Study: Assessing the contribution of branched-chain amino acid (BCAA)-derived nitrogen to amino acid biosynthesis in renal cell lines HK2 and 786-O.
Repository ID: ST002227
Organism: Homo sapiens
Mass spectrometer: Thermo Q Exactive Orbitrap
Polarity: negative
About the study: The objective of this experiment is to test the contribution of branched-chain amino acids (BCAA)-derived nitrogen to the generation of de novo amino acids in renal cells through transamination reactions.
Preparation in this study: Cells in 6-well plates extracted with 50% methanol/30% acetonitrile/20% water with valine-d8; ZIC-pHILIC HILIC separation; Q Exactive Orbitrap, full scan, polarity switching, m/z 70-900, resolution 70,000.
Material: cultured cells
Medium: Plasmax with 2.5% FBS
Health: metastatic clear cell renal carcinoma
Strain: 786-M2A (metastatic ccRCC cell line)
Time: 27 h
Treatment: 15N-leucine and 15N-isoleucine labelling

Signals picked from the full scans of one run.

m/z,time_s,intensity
202.033,524,1.1e5
285.989,524,1.1e5
351.961,524,8.3e4
109.052,524,5.9e4
90.971,526,4.7e5
158.043,526,1.8e5
245.996,526,1.3e5
333.049,526,1.1e5
118.065,526,5.9e4
259.090,527,9.5e5
89.024,527,4.7e5
203.028,527,3.3e5
369.993,528,3.3e5
300.129,528,1.2e5
166.957,528,1.1e5
359.119,528,6.6e4
290.087,529,1.4e5
294.012,529,1.1e5
260.128,529,8.0e4
358.135,529,6.7e4
351.982,529,6.6e4
119.048,529,6.5e4
265.047,531,8.0e5
76.970,531,2.5e5
216.830,531,2.1e5
293.014,531,1.7e5
327.021,531,7.1e4
114.901,531,6.6e4
335.935,531,6.4e4
392.993,531,6.4e4
383.113,531,5.9e4
126.011,532,2.1e5
124.019,532,1.6e5
249.149,532,1.5e5
434.025,532,6.3e4
208.984,533,6.8e5
229.971,533,9.4e4
118.055,533,9.3e4
79.956,533,7.0e4
123.988,533,6.8e4
